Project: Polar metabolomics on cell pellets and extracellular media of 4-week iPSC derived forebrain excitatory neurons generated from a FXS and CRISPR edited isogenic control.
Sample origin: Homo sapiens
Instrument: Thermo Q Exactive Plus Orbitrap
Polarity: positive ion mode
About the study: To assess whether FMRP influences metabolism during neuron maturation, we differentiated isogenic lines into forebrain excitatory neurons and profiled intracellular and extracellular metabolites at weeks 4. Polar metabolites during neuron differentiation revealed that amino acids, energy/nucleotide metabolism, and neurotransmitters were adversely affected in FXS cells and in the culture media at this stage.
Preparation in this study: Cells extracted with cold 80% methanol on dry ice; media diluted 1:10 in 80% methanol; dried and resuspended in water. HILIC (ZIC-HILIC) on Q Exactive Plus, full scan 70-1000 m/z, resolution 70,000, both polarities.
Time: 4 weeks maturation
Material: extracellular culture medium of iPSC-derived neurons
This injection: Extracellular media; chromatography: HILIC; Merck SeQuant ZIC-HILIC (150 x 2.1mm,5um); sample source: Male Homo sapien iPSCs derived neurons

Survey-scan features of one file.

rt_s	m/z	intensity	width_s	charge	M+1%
924	351.937	8.0e4	87	-	-
924	96.958	4.7e4	58	-	-
924	202.144	4.1e4	16	-	-
924	203.184	3.5e4	13	-	-
924	185.129	3.4e4	16	-	-
925	274.994	5.2e4	89	-	-
925	136.112	3.8e4	52	-	-
925	103.132	3.8e4	12	-	-
926	438.841	6.2e4	95	-	-
926	145.934	5.5e4	118	-	-
926	218.896	3.8e4	19	-	-
928	162.113	5.6e4	47	-	-
928	193.122	5.2e4	9	-	-
928	83.050	5.1e4	61	-	-
928	173.117	4.6e4	31	-	-
928	188.092	3.6e4	23	-	-
928	149.014	3.1e4	19	-	-
929	180.138	5.0e4	44	-	-
929	383.217	4.7e4	49	-	-
929	200.128	4.5e4	129	-	-
929	143.118	3.8e4	29	-	-
931	398.265	5.6e4	12	-	-
931	141.091	4.4e4	25	-	-
931	177.127	4.0e4	13	-	-
931	183.102	4.0e4	12	-	-
931	286.310	3.8e4	19	-	-
931	214.217	3.3e4	9	-	-
932	168.113	5.0e4	9	-	-
932	195.113	3.7e4	32	-	-
932	358.233	3.5e4	15	-	-
932	216.123	3.5e4	23	-	-
932	126.078	3.1e4	9	-	-
934	237.196	4.4e4	38	-	-
934	172.146	4.2e4	35	-	-
934	285.181	3.8e4	15	-	-
934	71.069	3.6e4	10	-	-
934	186.222	3.2e4	15	-	-
935	198.001	5.5e4	119	-	-
935	123.067	3.5e4	47	-	-
937	290.269	4.9e4	19	-	-
937	265.112	3.7e4	33	-	-
938	221.017	6.9e4	164	-	-
938	96.056	3.9e4	35	-	-
938	213.094	3.7e4	32	-	-
940	178.108	3.8e4	15	-	-
942	136.950	1.0e5	188	-	-
942	197.092	4.4e4	20	-	-
942	115.076	4.0e4	32	-	-
942	225.196	3.0e4	10	-	-
944	120.973	1.9e5	189	-	-
944	273.960	4.9e4	44	-	-
944	185.184	3.8e4	17	-	-
945	297.960	1.0e5	111	-	-
945	157.989	5.4e4	92	-	-
945	179.118	4.9e4	20	-	-
945	198.149	4.0e4	38	-	-
945	209.165	3.9e4	17	-	-
945	373.322	3.8e4	25	-	-
945	212.106	3.7e4	10	-	-
947	242.908	5.4e4	25	-	-
947	145.986	5.2e4	48	-	-
947	178.098	4.1e4	13	-	-
947	150.055	3.3e4	16	-	-
948	162.929	7.3e4	157	-	-
948	212.128	4.4e4	23	-	-
948	133.076	4.0e4	12	-	-
950	374.903	1.6e5	131	-	-
950	72.082	1.0e5	17	-	-
950	192.102	4.6e4	58	-	-
950	107.086	4.1e4	51	-	-
950	198.128	3.9e4	32	-	-
951	121.084	4.2e4	36	-	-
951	147.068	3.3e4	15	-	-
956	74.095	7.7e4	17	-	-
956	206.190	4.0e4	31	-	-
956	183.149	3.6e4	16	-	-
957	186.912	1.3e5	45	-	-
957	196.126	4.1e4	83	-	-
957	125.096	3.5e4	17	-	-
957	94.046	3.5e4	10	-	-
958	212.106	4.5e4	16	-	-
958	140.959	4.3e4	22	-	-
958	171.157	3.3e4	20	-	-
960	159.169	6.2e4	71	-	-
960	297.242	5.4e4	17	-	-
963	188.942	6.9e4	51	-	-
963	244.902	4.7e4	38	-	-
963	213.149	4.5e4	32	-	-
963	115.070	4.1e4	41	-	-
963	227.201	4.1e4	16	-	-
963	217.191	3.9e4	9	-	-
963	229.236	3.5e4	12	-	-
963	200.165	3.1e4	9	-	-
964	186.944	3.5e5	175	-	-
964	226.936	2.2e5	49	-	-
964	296.926	1.2e5	57	-	-
964	145.986	4.2e4	13	-	-
964	116.082	4.2e4	20	-	-
964	171.138	4.1e4	15	-	-
964	197.154	4.0e4	13	-	-
